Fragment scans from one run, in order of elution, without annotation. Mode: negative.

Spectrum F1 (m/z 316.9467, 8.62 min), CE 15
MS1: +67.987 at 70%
116.9280 100
229.1571 48
229.1638 94
261.2227 93
269.2115 44
271.2314 74

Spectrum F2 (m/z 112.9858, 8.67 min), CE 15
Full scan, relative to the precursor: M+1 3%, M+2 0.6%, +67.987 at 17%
72.7958 17
97.9307 26
99.9252 100
100.1265 21

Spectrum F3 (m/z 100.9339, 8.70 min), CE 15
100.9312 100

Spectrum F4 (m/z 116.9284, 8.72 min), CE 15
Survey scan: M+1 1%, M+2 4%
65.0769 13
74.9186 11
78.8978 21
85.0003 9
94.8724 9
99.9260 100
100.9236 8
100.9282 20
100.9322 26
101.8786 9
101.9299 7
116.9289 9

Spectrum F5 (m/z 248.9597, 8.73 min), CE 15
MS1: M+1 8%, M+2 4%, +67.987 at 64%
112.9855 100
158.8661 65
209.1927 69

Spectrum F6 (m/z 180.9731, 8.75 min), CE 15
114.9377 70
140.9960 100

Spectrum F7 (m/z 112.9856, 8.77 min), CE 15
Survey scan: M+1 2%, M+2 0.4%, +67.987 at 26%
52.2469 22
54.2703 17
57.8354 20
60.3869 36
81.3283 16
81.4271 27
83.3133 20
90.0146 60
94.2160 20
99.9262 100
100.4029 32
105.9419 16
109.8178 35

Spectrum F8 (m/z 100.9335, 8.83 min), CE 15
83.9318 100

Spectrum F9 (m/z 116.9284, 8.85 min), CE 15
63.8970 15
70.9807 8
85.9040 52
87.1213 15
99.9262 100
100.0124 21
100.9262 15
107.8618 8

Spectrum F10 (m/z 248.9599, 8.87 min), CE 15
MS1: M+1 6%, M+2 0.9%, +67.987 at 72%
146.0716 37
207.0316 63
223.0753 42
238.4735 100

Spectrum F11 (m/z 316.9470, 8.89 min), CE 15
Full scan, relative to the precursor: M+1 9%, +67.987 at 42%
112.9831 34
116.9278 64
122.0512 100
205.1585 82
227.2002 100

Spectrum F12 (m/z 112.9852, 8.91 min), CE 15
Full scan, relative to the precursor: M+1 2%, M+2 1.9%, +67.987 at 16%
53.0099 17
93.0546 30
99.9259 100
109.9145 30

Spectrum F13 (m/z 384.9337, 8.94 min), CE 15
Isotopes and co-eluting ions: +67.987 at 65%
112.9848 100
116.9258 29
136.8983 56
152.0215 33
168.8663 42
207.0471 31
221.0932 29
222.8382 63
236.0242 31
244.1273 71
340.2504 29
341.2981 35

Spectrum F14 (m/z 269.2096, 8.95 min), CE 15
116.9290 33
151.1115 44
160.8936 100
189.1144 98
252.2047 33
254.8770 35

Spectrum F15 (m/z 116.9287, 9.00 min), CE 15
99.9261 100
100.9258 16
101.9234 8
116.9277 41

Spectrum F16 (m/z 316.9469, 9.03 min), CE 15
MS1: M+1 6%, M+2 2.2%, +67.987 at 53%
90.9058 31
96.9607 35
114.9905 100
116.9312 29
136.8963 45
138.9035 47
215.0717 29
227.8797 88
230.7400 27
258.8410 51
269.1828 35
293.1041 31
301.0876 35

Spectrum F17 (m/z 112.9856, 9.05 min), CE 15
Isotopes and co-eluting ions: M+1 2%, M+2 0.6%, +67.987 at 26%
52.9423 45
68.9006 22
76.0202 64
89.9971 23
96.1219 32
97.9332 22
99.9265 100
105.0095 28

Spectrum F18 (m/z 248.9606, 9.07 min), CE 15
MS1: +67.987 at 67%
112.9833 67
126.0296 60
157.0373 100

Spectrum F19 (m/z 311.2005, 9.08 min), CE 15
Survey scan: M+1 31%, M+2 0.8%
79.9566 12
130.0770 14
149.0941 11
183.0085 58
183.0132 100
184.0144 28
184.9432 8
224.1324 26
239.0694 10
253.1011 10
269.2151 15
297.2488 22
311.1978 12

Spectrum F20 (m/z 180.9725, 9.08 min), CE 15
93.0348 100
143.8958 45
143.9024 70

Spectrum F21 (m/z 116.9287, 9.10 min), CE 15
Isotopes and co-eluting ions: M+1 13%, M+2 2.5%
62.0641 66
73.9690 16
78.0471 11
84.8678 13
99.9248 100
100.9243 26
116.9291 41

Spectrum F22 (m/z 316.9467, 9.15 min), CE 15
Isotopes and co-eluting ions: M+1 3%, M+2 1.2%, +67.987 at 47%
99.9268 19
112.9866 15
116.9288 100
211.0490 34
232.8300 22
247.0730 15
272.7868 21

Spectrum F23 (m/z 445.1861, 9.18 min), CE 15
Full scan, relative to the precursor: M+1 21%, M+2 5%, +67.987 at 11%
63.0784 25
73.0294 49
107.0346 26
136.9908 77
148.1213 28
152.9168 21
164.8597 21
171.0381 26
192.8578 21
193.0769 25
198.8667 53
205.2244 41
245.0645 21
249.1190 24
256.1088 38
278.9471 21
288.7462 30
296.1370 31
297.2083 22
298.8428 38
317.7833 23
335.9062 32
343.1385 24
358.6584 100
363.2243 46
364.2153 25
395.9568 21
439.4873 22

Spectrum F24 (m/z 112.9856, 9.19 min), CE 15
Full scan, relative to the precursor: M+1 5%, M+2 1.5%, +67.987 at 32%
97.9298 30
99.9251 100

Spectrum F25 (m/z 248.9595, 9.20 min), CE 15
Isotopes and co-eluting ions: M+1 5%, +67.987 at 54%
96.9617 86
125.0600 100
140.8597 37
151.0292 77
159.8929 49
189.0694 65
220.0823 37
234.1118 35

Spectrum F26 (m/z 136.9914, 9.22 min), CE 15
65.9865 100
84.2995 32
93.0349 47

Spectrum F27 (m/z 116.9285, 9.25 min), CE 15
99.9261 100
100.9280 17
111.1479 32
116.9282 57

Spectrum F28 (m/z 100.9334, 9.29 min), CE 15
81.1944 100
100.9324 54

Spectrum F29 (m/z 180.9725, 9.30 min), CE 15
62.7153 19
66.0610 100
142.0441 27
143.4519 31

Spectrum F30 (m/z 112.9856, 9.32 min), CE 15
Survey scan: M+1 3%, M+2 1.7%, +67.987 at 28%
51.0509 22
53.0816 13
61.0017 22
87.9246 28
99.0686 15
99.9250 100

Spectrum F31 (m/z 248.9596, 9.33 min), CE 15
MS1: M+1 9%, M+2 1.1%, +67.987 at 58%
116.9279 100
129.9897 74
139.0763 93
159.0463 75
181.9929 50

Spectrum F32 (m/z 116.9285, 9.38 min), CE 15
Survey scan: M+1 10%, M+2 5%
51.9537 13
54.9577 18
73.0124 18
88.8778 27
94.1026 10
98.8849 18
99.9255 100
99.9283 46
101.9260 51
116.9285 30

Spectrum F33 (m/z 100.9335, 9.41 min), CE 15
91.6336 100

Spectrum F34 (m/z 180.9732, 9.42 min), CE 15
97.9307 100
101.0518 64
137.9680 68

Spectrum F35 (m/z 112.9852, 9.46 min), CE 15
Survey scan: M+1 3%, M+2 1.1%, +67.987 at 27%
74.8850 10
75.0774 10
76.0261 9
86.0888 17
87.0302 9
89.8843 51
99.9256 100

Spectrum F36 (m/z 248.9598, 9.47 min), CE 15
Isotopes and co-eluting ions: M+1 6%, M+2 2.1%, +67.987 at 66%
109.0490 48
112.9854 57
116.9318 69
153.0191 43
200.2365 100
219.8723 57

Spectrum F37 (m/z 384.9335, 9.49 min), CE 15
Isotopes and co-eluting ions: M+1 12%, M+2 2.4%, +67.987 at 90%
73.0882 15
112.9852 82
114.9318 23
116.9278 100
122.0264 19
136.9167 19
162.9082 66
183.0126 20
183.0270 24
198.8795 40
199.8501 60
206.8945 32
212.1747 21
234.9891 29
235.1163 15
241.8816 37
244.8759 52
247.0808 15
250.8387 14
298.8420 21
309.7852 14
326.1883 18

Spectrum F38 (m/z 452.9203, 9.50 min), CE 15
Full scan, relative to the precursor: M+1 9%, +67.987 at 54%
92.9198 20
112.0633 47
112.9834 62
112.9873 67
116.9287 21
138.9104 18
142.1280 20
158.9066 37
162.9038 27
177.1926 28
185.9618 27
206.8976 26
215.1054 26
216.8856 30
220.8734 39
234.8459 20
250.9201 34
272.7923 21
280.0760 37
308.7898 36
320.1243 33
355.7328 20
373.2192 100
391.2350 97
392.7214 25
409.2438 63
415.3799 22
417.0636 26

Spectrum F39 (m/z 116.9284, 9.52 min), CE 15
53.9112 6
58.0060 10
65.0440 8
66.0292 13
71.0917 7
84.8910 7
99.8947 14
99.9260 100
101.9232 14
109.8831 14
116.9291 27

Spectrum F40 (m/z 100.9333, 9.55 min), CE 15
100.9305 100

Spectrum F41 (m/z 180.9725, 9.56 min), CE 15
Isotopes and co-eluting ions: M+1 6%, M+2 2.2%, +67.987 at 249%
99.9260 52
116.9269 100

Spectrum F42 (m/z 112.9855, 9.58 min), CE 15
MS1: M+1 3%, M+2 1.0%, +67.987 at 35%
50.9509 12
62.8941 9
66.9894 8
72.9308 20
81.1039 19
97.0960 7
97.9314 11
99.9257 100
101.9104 10
106.9112 8
109.0991 7

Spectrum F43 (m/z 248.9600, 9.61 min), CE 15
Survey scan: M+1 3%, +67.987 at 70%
99.9252 100
139.0268 40
148.0504 22
166.9547 27
211.0709 30
221.1041 34
234.1143 88

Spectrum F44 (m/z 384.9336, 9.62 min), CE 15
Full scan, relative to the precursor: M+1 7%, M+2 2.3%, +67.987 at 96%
101.9424 42
112.9850 58
113.9433 32
116.9301 55
136.8959 38
137.9800 30
138.9096 28
147.9318 38
197.8626 34
206.8983 83
216.8533 51
228.8870 30
249.2903 32
250.0414 28
255.2332 64
272.7921 40
275.7878 28
277.0163 32
279.9877 28
286.7722 36
303.8453 32
321.1559 30
332.1475 55
334.2406 42
339.1968 34
341.2092 42
341.9344 100
361.7613 30

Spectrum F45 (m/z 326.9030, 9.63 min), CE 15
88.0406 5
99.9271 7
100.9337 31
102.9479 8
116.9282 100
117.1004 5
117.9298 7
137.0961 4
184.0141 4
185.0060 5
241.1780 6
253.1211 4
263.1183 6
266.1246 8
281.1013 4
281.2518 7
283.1350 23
283.1438 4
284.1335 6
285.1183 5
285.1404 4
299.1294 5
299.2588 71
299.9522 4
300.2643 21
301.1290 6
301.2608 4
308.7894 6

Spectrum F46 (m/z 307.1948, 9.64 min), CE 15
96.9607 62
99.9267 14
115.9186 13
116.9273 37
119.0503 34
122.9746 31
130.9439 30
137.0244 33
182.0117 20
183.0161 20
193.0244 16
197.0265 13
199.1696 100
199.8497 33
225.8651 13
226.8641 13
238.8363 85
239.8333 13
267.2307 16
274.8828 23
292.0496 14
307.1929 57
307.1979 31

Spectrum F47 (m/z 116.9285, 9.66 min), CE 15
59.9211 9
60.0543 19
63.9379 10
64.0702 11
69.8945 23
88.9993 11
96.9332 9
99.9261 100
100.9261 11
101.9249 22
116.9278 24

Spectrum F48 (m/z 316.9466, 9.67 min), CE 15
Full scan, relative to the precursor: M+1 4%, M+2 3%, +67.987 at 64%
80.9651 38
99.9253 36
112.9842 33
113.9877 100
116.9291 86
146.0045 40
157.0658 88
160.0263 76
194.9051 69
235.0996 38
242.9821 45
273.1208 43
281.1198 43
298.9441 67
300.0204 38

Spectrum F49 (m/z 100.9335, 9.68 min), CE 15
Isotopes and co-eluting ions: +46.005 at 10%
99.9226 32
99.9265 81
100.9247 85
100.9333 100

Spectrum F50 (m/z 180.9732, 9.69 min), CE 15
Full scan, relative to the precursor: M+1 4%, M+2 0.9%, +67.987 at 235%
109.0145 100
125.9260 22

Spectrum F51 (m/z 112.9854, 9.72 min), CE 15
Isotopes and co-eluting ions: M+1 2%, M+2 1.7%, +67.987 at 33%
63.8956 53
63.9777 24
73.0041 31
99.9251 100

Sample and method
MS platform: Waters SYNAPT G2-S
